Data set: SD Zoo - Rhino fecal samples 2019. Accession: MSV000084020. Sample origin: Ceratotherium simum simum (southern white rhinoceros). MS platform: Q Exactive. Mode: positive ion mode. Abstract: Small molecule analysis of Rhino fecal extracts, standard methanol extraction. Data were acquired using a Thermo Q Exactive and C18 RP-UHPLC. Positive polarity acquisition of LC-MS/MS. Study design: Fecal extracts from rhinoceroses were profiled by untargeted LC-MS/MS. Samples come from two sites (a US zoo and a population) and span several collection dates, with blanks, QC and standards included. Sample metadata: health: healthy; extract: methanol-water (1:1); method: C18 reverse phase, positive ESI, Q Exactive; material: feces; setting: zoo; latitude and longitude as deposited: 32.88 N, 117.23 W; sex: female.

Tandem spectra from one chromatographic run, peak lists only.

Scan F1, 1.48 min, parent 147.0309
strong (>30%): 124.015
medium (5-30%): 97.008 122.019 130.029 142.026
weak (<5%): 72.081 84.081 91.054 95.016 119.049 119.086 123.023 123.965 130.087 147.031

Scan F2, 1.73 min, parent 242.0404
strong (>30%): 219.025 242.041
medium (5-30%): 112.146 121.028 175.035 201.014 224.029
weak (<5%): 95.968

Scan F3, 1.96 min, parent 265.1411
strong (>30%): 221.056 247.072 265.141
medium (5-30%): 72.081 177.067 219.077
weak (<5%): 70.960 118.915 128.922 222.059 248.075

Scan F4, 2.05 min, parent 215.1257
strong (>30%): 157.026 215.126
medium (5-30%): 58.066 84.960 176.939 204.933
weak (<5%): 66.994

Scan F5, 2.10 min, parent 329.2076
strong (>30%): 101.060 329.207
medium (5-30%): 116.071 123.045 316.304

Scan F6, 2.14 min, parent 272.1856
strong (>30%): 58.066 272.187
medium (5-30%): 81.070 84.081 109.110 123.117 140.143

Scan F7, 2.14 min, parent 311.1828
strong (>30%): 311.184
medium (5-30%): 91.898 123.044 201.055 201.945 293.083 293.137

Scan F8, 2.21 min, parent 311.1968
strong (>30%): 311.194
medium (5-30%): 111.092 123.044 201.055 211.144
weak (<5%): 101.060 105.034 223.076 280.896

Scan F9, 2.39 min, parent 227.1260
strong (>30%): 227.126
medium (5-30%): 73.029 83.049 90.977 100.076 109.065 111.044 155.071 181.049
weak (<5%): 93.070 117.002 209.115

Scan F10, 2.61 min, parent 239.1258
strong (>30%): 239.125
medium (5-30%): 84.960 97.084 133.101 203.108 217.074 221.116

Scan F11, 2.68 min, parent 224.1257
strong (>30%): 224.126
medium (5-30%): 93.070 119.086 121.065
weak (<5%): 69.070 81.070 95.049 95.085 121.101 123.080 155.975 161.095 163.113 165.091 182.118 207.099 207.885

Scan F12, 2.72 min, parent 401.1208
strong (>30%): 401.121
weak (<5%): 84.081 86.096 94.956 98.116 127.172 325.898 394.408

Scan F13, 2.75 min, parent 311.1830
strong (>30%): 311.183
medium (5-30%): 123.042 237.110 247.075 265.086
weak (<5%): 74.068 77.943 78.911 107.049 142.932 161.097 179.070 217.995 283.097 293.082

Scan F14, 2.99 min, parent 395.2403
strong (>30%): 395.245
medium (5-30%): 69.655 88.739 135.088 135.551 138.316

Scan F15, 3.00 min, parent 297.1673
strong (>30%): 297.167
weak (<5%): 84.081 105.070 145.144 152.065 159.080 209.079 253.089 257.080 279.063 279.153

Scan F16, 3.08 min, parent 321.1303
strong (>30%): 321.131
weak (<5%): 63.058 84.081 148.017 193.154 261.123 303.133

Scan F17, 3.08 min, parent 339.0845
strong (>30%): 209.077 339.087
medium (5-30%): 62.944 81.070 84.081 157.100 245.222 295.189 297.078 321.167

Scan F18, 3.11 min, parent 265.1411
strong (>30%): 247.075 265.141
medium (5-30%): 237.092 247.128 248.079
weak (<5%): 55.055 84.080 91.054 99.044 121.101 121.153 131.086 145.101 219.081 223.075 232.095 251.311

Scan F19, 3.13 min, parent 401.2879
strong (>30%): 401.287
weak (<5%): 51.958 84.081 137.010 171.965 383.203

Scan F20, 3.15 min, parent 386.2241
strong (>30%): 386.221
medium (5-30%): 93.936 123.042 143.900 162.086 188.128
weak (<5%): 65.072 162.173

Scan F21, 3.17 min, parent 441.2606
strong (>30%): 441.259
medium (5-30%): 100.076 101.060 107.049 126.091 166.088 177.054 242.980 245.070 260.165 265.153 270.149 278.175 288.159 302.196 306.171 324.180 423.251

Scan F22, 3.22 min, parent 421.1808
strong (>30%): 233.076 383.165
medium (5-30%): 234.079 251.087 401.175
weak (<5%): 97.101 125.096 189.113 211.094 215.065 223.093 249.092 337.160 339.175 355.170 359.132 373.180 384.168

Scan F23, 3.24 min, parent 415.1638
strong (>30%): 245.070 263.080 415.164
medium (5-30%): 227.059
weak (<5%): 171.033 189.043 209.048 228.063 246.073 264.084 268.086 281.090

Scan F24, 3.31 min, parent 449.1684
strong (>30%): 449.168
weak (<5%): 86.097 123.055 133.065 175.076 182.848 256.304

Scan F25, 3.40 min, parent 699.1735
strong (>30%): 325.075 343.085 369.065 387.075
medium (5-30%): 249.044 361.173 370.069 388.080
weak (<5%): 176.145 204.064 267.053 299.097 317.107 344.088 361.096 410.090 677.462 699.176

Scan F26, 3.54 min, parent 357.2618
strong (>30%): 357.261
medium (5-30%): 123.042 137.059 203.069 209.079 325.108
weak (<5%): 67.055 75.070 79.054 95.086 193.206 197.078 204.066 285.006 312.096

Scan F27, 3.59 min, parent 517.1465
strong (>30%): 517.147
medium (5-30%): 473.158
weak (<5%): 89.060 123.042 131.910 140.068 212.860 398.883

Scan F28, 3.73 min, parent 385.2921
strong (>30%): 385.293
medium (5-30%): 123.042
weak (<5%): 112.956 300.261

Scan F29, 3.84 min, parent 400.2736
strong (>30%): 400.276
medium (5-30%): 116.071 123.042 170.905 212.074 346.712 381.262
weak (<5%): 79.077 107.049 288.782

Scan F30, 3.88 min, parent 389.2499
strong (>30%): 389.249
medium (5-30%): 113.932 118.982 194.131

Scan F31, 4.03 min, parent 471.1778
strong (>30%): 471.174
medium (5-30%): 54.919 75.976 123.042 167.114 209.078 209.876 231.295 293.790 345.144

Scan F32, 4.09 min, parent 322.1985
strong (>30%): 322.200
medium (5-30%): 69.070 81.070 93.070 95.085 97.101 105.070 107.086 109.064 109.101 121.101 123.117 133.101 139.112 147.117 159.117 265.105 277.179

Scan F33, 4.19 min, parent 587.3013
strong (>30%): 133.065
medium (5-30%): 140.068 147.044 173.096 239.106 293.155
weak (<5%): 64.071 65.971 107.049 147.080 442.911

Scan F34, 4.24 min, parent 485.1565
strong (>30%): 485.156
medium (5-30%): 123.041 168.195 359.045 413.291

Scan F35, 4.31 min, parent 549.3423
strong (>30%): 299.175 300.183
medium (5-30%): 301.186 424.258 425.267 549.341
weak (<5%): 60.045 123.041 227.154 241.172 285.159 426.271

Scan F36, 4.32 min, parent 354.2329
strong (>30%): 55.055 137.060 143.964 254.154

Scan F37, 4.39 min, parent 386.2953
strong (>30%): 351.215 386.296
medium (5-30%): 56.028 84.063 89.911 123.042 156.895 349.197 350.201 359.787
weak (<5%): 59.889

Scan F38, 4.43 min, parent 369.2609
strong (>30%): 369.261
weak (<5%): 123.041 177.088 209.079 255.123 273.053 295.151

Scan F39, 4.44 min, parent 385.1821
strong (>30%): 123.042 137.057 237.109 349.198 385.178
medium (5-30%): 69.028 121.062 162.121 167.071 177.088 183.063 197.078

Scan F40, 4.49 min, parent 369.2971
strong (>30%): 369.298
medium (5-30%): 209.078
weak (<5%): 69.884 121.022 123.042 134.865 143.897 154.863 193.801

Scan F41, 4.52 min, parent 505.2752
strong (>30%): 275.123
medium (5-30%): 253.141 276.127 368.259 386.268 387.272 404.280 467.259
weak (<5%): 55.055 83.049 101.060 107.085 149.133 231.158 291.139 369.261 405.283 485.271

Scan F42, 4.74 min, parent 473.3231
strong (>30%): 473.329
medium (5-30%): 87.922 95.086 123.032 123.041 181.084 185.822 225.990 352.694 405.258
weak (<5%): 71.970 102.973

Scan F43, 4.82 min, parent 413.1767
strong (>30%): 118.086
medium (5-30%): 95.085 123.042 171.021 189.152 209.078 274.759 395.294
weak (<5%): 58.980

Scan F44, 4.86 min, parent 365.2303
strong (>30%): 365.229
medium (5-30%): 309.203
weak (<5%): 76.938 88.934 347.260

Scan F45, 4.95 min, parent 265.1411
strong (>30%): 265.141
weak (<5%): 58.961 67.055 81.070 93.070 95.086 97.065 107.086 109.101 121.102 125.060 245.011

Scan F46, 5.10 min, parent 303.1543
strong (>30%): 303.155
medium (5-30%): 81.070 95.085 119.086 157.041 161.133 257.128 285.146
weak (<5%): 53.908 67.019 67.055

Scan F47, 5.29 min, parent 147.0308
strong (>30%): 124.015
medium (5-30%): 122.019 123.964 142.025
weak (<5%): 64.928 78.997 91.054 97.008 105.070 105.954 119.049 119.085 125.018 130.029 147.031

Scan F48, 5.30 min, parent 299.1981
strong (>30%): 299.198
medium (5-30%): 70.018 81.070 86.097 123.902 137.094

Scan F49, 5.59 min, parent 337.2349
strong (>30%): 337.233
medium (5-30%): 64.978 106.995 120.927 140.940 201.158 301.150 316.342

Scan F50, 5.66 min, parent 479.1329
strong (>30%): 329.065 479.134
medium (5-30%): 89.989 99.926 123.041 133.028 153.018 241.049 268.721 301.070 304.900 315.051 316.796 343.187 437.687 448.922
weak (<5%): 64.095

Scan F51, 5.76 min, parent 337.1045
strong (>30%): 337.104
weak (<5%): 64.978 123.042 279.154 326.298

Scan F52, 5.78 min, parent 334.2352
strong (>30%): 334.236
medium (5-30%): 214.568 320.145
weak (<5%): 51.168 60.128 90.581 95.390 104.214 114.325 118.457

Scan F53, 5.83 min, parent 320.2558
strong (>30%): 320.256
weak (<5%): 91.033 138.936 221.826 245.895

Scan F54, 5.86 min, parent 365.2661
strong (>30%): 365.266
medium (5-30%): 89.060
weak (<5%): 55.055 95.085 109.101 133.001 265.098 307.154

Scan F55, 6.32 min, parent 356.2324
strong (>30%): 320.256
medium (5-30%): 123.042 137.058 197.079 321.259 356.232
weak (<5%): 51.067 94.942 242.071 248.748

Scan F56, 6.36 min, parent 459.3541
strong (>30%): 459.356
medium (5-30%): 119.085 123.042 181.083 197.078
weak (<5%): 57.999 236.140 252.110

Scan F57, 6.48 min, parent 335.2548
strong (>30%): 335.256
medium (5-30%): 83.086 95.086 109.101 245.227
weak (<5%): 52.942 57.070 67.054 69.070 93.867 97.101 130.905 135.118

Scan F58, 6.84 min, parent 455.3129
strong (>30%): 455.310
medium (5-30%): 123.042 133.101 181.083 209.079 222.160 312.097

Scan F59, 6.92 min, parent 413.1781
strong (>30%): 345.237
medium (5-30%): 55.953 62.936 78.060 95.907 97.065 110.997 121.994 123.042 170.858 209.079 301.141 354.183

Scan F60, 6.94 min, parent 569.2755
strong (>30%): 569.276
medium (5-30%): 478.234 479.244
weak (<5%): 528.029 551.265

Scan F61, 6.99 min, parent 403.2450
strong (>30%): 403.241
medium (5-30%): 123.041 147.041 204.112 255.120 318.181 343.223 344.223 375.251
weak (<5%): 336.946

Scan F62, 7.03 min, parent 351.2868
strong (>30%): 351.287
medium (5-30%): 123.042 293.137
weak (<5%): 61.987 63.031 79.013 98.014 110.136 195.097 235.093 251.123 311.931

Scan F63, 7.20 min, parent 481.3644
strong (>30%): 481.366
medium (5-30%): 123.042 345.275 358.915
weak (<5%): 61.954 245.822

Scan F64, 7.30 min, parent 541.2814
strong (>30%): 541.280
medium (5-30%): 64.978 123.041 200.952 283.264 340.321
weak (<5%): 74.879

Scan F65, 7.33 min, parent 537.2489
strong (>30%): 537.248
medium (5-30%): 127.868 173.051 354.119 464.221

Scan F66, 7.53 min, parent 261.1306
strong (>30%): 261.131
medium (5-30%): 89.020
weak (<5%): 75.019 95.085

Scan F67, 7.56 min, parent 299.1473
strong (>30%): 257.267
medium (5-30%): 88.076 256.263 258.270 299.146
weak (<5%): 58.069 69.070 88.061 102.091 123.042 275.145 282.278

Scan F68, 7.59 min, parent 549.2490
strong (>30%): 549.250
medium (5-30%): 146.871 421.237 427.431 433.201 521.256
weak (<5%): 67.011 83.872 178.211 493.260

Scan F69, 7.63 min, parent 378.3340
strong (>30%): 378.335
medium (5-30%): 92.881 203.933 268.024

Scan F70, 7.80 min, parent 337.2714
strong (>30%): 337.272
medium (5-30%): 64.978 123.041 125.020 162.921 179.068 193.083 200.951 277.143 279.120
weak (<5%): 63.978

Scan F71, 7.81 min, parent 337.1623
strong (>30%): 64.978 337.163
medium (5-30%): 63.090 77.941 113.067 123.042 125.021 165.077 193.084 235.131 236.848 279.121 279.158

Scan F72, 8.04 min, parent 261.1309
strong (>30%): 261.131
medium (5-30%): 231.121
weak (<5%): 51.031 65.985 119.125

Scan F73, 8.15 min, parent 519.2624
strong (>30%): 519.260
medium (5-30%): 123.042 299.058 468.881
weak (<5%): 71.086

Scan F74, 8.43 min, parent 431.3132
strong (>30%): 90.977 158.964 226.952 431.309
medium (5-30%): 123.042 197.078 211.092 250.148 350.772
weak (<5%): 106.907
